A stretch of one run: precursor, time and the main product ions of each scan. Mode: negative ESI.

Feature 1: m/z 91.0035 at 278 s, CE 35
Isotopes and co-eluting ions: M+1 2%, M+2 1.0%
53.350  907
59.063  892
61.257  941
64.567  1000
73.285  896
88.690  842

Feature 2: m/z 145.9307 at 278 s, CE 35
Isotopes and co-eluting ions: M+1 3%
50.711  219
55.393  213
59.725  278
61.988  1000
63.351  284
71.249  331
76.582  245
88.732  217
93.701  227
127.371  228
127.418  225
136.577  225
144.107  245

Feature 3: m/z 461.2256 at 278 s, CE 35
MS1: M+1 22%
61.988  273
128.035  857
129.103  308
132.852  326
146.045  328
159.999  264
187.108  344
244.130  595
250.317  290
310.172  260
373.087  313
377.298  274
417.200  504
461.224  1000

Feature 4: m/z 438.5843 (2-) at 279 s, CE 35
53.653  134
54.956  128
58.178  117
58.309  117
71.243  116
76.267  125
78.732  116
78.959  1000
81.499  121
96.969  253
104.817  110
113.630  124
128.035  472
148.526  123
158.925  397
160.061  177
161.602  120
243.437  120
270.339  158
289.103  219
323.028  276
352.608  153
360.679  140
384.984  211
402.994  592
410.595  133
438.584  470
474.173  177

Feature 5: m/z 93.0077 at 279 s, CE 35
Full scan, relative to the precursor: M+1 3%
55.889  750
57.217  694
63.564  1000
65.725  838
67.022  673
72.792  722
84.567  779

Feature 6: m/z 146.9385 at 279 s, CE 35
61.988  1000

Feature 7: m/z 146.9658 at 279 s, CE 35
61.988  1000

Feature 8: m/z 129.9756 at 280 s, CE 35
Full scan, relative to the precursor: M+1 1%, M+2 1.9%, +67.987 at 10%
61.988  1000

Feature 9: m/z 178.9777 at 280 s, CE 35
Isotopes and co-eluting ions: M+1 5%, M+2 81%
77.091  160
90.998  1000
122.882  152
134.987  983

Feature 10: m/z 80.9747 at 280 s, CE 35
51.218  864
53.507  940
55.833  914
57.127  863
58.501  866
66.447  833
69.910  843
75.851  929
76.024  1000
77.308  969

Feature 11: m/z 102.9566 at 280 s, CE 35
60.970  873
63.933  933
64.947  905
67.045  959
68.000  813
70.961  948
72.949  1000
79.080  858
87.106  817
90.103  954
96.967  996

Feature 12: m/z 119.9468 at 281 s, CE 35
54.062  74
55.892  84
61.988  1000
75.916  91

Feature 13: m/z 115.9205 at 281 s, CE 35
52.943  422
74.024  589
98.024  549
99.925  1000
115.920  885

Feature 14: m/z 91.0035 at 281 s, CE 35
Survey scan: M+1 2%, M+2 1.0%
51.281  886
55.266  923
60.590  854
62.796  1000
77.508  942
83.573  874

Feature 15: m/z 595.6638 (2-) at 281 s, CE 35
78.959  387
88.040  26
96.969  55
111.020  78
127.051  22
128.035  32
145.061  19
158.925  237
159.077  20
176.935  39
207.077  40
272.957  137
290.966  18
305.017  56
323.028  85
384.984  151
402.994  255
403.998  25
442.192  76
443.196  20
586.658  52
587.162  20
595.663  1000
603.263  118
604.264  30
638.140  20
788.330  76
789.334  50

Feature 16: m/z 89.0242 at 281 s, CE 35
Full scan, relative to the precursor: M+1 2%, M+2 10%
51.640  191
52.681  204
55.592  231
60.111  192
73.188  230
82.794  231
89.024  1000

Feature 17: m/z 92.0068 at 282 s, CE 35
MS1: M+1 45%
51.339  977
52.408  893
56.206  846
61.858  841
77.531  863
79.779  860
85.357  1000

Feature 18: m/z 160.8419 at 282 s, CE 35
71.971  416
104.986  376
111.083  525
123.869  422
160.841  1000

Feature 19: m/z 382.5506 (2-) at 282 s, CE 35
56.918  61
64.566  77
76.138  61
78.959  1000
81.799  63
83.248  62
99.008  64
134.047  358
138.521  65
139.576  62
142.975  62
153.153  62
156.750  59
158.925  117
162.923  63
165.108  69
201.726  75
213.306  66
213.320  60
315.020  69
336.058  71
339.078  104
357.089  82
612.042  65
686.141  82

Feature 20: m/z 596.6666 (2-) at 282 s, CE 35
64.964  80
78.959  899
88.040  106
91.723  83
96.714  81
96.969  205
101.167  82
108.226  85
111.019  116
127.051  94
147.467  82
150.252  82
158.925  528
173.543  149
176.935  104
184.337  80
210.862  82
272.957  237
296.802  83
384.420  101
384.984  212
402.994  522
442.193  177
596.666  1000
603.264  88
604.264  132
626.165  96
789.332  173

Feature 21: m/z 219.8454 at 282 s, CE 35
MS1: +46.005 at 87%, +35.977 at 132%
69.983  682
104.134  714
129.867  1000
184.217  776

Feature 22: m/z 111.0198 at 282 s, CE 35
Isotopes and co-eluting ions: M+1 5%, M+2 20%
58.477  984
60.871  888
69.660  894
72.799  1000
72.801  941
78.241  907
105.069  866
107.643  940

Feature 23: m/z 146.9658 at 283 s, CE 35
61.988  1000

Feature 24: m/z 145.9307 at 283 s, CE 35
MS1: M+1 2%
61.988  1000
71.031  181
77.088  172
81.021  190
100.933  267
101.933  293
144.006  186

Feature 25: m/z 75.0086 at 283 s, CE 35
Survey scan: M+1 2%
51.779  281
52.974  246
75.008  1000

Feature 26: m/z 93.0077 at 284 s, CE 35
53.827  797
55.183  885
66.018  875
66.492  954
69.579  832
84.797  1000

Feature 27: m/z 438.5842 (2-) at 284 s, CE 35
55.780  196
63.406  168
70.468  185
70.828  163
75.166  164
78.959  1000
92.646  160
96.969  297
103.839  160
112.237  156
128.035  393
158.925  548
160.061  169
177.764  193
218.843  173
245.114  188
259.546  166
289.104  189
312.267  158
323.028  280
345.130  206
384.983  196
395.995  168
402.995  750
438.584  704
732.721  173
809.750  215
846.570  195

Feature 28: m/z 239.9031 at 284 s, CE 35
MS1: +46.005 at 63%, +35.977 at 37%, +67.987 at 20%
51.447  448
53.645  461
58.705  453
74.852  475
81.676  496
85.950  593
92.726  448
93.184  436
97.648  458
143.339  492
173.543  1000
186.916  544
195.838  480
201.282  504

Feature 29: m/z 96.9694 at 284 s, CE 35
61.145  79
68.274  64
74.346  64
76.343  81
76.532  70
78.959  1000
79.621  72
79.957  501

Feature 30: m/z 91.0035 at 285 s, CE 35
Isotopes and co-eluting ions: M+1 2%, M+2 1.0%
69.862  956
80.755  884
81.918  1000

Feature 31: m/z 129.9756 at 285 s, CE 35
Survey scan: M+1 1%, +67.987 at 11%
61.988  1000

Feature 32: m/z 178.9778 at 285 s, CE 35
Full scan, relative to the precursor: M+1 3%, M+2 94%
90.998  992
92.075  174
110.968  141
132.076  175
134.988  1000
148.929  152
171.851  156

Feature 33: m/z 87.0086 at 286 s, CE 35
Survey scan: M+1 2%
56.080  1000
58.273  744
58.958  876
59.364  792
61.896  895
63.799  811
64.421  773
66.473  949
70.713  858
83.385  792

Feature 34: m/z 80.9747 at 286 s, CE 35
51.492  880
52.618  770
58.923  898
60.795  1000
71.663  775

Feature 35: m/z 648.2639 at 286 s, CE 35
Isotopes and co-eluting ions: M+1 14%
60.937  203
70.087  160
81.987  184
99.869  187
128.035  616
152.895  214
189.087  218
190.091  223
242.907  178
352.691  179
461.175  181
648.260  1000

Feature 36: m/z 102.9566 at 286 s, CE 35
75.008  803
90.814  769
90.962  1000
96.458  938

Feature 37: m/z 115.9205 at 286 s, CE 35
65.376  589
76.536  659
84.791  646
92.486  711
99.925  827
102.167  871
115.920  1000

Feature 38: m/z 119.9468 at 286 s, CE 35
59.686  77
59.850  68
61.862  69
61.988  1000
69.098  71
78.598  71
96.732  69
104.228  65
105.057  75
108.619  89

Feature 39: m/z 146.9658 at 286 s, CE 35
61.988  1000

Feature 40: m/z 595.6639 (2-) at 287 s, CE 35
78.959  466
88.040  25
96.969  87
100.949  25
111.020  124
127.051  26
128.035  46
158.925  234
176.936  45
207.077  41
272.957  157
305.017  60
323.028  98
384.984  125
402.994  317
442.195  112
460.202  37
498.594  26
499.139  25
586.658  57
595.663  1000
603.262  138
604.271  28
657.895  25
788.333  101
789.337  51
798.557  26
1061.056  25

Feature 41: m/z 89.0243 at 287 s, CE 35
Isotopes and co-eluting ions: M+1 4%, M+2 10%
51.773  168
60.492  170
63.101  161
69.058  185
69.904  187
78.347  181
89.024  1000

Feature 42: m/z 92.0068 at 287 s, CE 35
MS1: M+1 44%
51.303  883
56.283  877
58.144  806
62.492  953
65.336  829
65.552  835
76.371  1000
82.415  862
89.126  855
89.906  835

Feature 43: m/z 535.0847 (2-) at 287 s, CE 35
57.022  61
57.514  56
57.574  71
58.480  57
78.959  1000
99.776  63
115.321  57
128.035  86
143.046  129
143.448  60
145.929  60
158.925  124
173.534  72
173.558  242
173.569  94
230.709  70
272.957  97
292.039  61
328.046  70
339.079  105
361.209  63
371.052  86
375.918  61
408.011  310
426.022  68
535.084  431
798.074  96
891.950  71

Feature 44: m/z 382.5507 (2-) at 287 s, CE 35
52.488  91
54.816  98
58.872  100
66.535  96
78.959  1000
88.392  98
96.969  101
99.331  89
127.549  116
134.047  471
147.479  94
158.925  130
161.066  99
173.554  152
175.028  94
218.907  126
220.184  100
234.217  101
258.047  110
272.957  114
273.379  91
286.745  113
339.077  97
344.198  88
357.090  143
371.963  96
401.494  111
686.135  122

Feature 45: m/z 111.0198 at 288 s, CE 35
57.840  523
58.314  605
58.456  516
76.863  547
84.687  500
86.540  509
91.260  562
99.346  570
111.019  1000

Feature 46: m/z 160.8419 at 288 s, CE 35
55.895  377
84.028  322
104.986  404
121.835  405
150.877  383
160.841  1000

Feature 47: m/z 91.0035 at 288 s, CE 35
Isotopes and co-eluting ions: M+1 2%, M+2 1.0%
61.172  998
64.523  1000

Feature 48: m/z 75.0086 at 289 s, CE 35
51.320  197
53.424  165
55.716  168
56.623  181
66.956  206
69.409  173
75.008  1000

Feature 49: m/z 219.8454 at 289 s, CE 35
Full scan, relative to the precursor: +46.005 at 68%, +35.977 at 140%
106.118  868
114.029  702
158.154  740
165.018  1000

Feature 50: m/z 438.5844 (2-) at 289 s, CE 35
58.296  200
58.701  206
70.581  201
78.959  1000
96.969  284
111.020  276
119.874  257
128.035  657
138.141  221
158.925  485
160.061  313
173.544  470
176.873  214
302.385  218
323.029  335
343.517  258
394.852  209
402.995  796
403.708  240
428.502  227
438.583  797
443.375  240
465.434  222
620.564  260

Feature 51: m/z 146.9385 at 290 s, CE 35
61.988  1000

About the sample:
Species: Vibrio cholerae
Mass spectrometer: Thermo Fusion Orbitrap
Sample: strain: N16961 background; material: bacterial cells; method: rp neg; factor: mutanat; sample source: Bacterial origin
Dataset: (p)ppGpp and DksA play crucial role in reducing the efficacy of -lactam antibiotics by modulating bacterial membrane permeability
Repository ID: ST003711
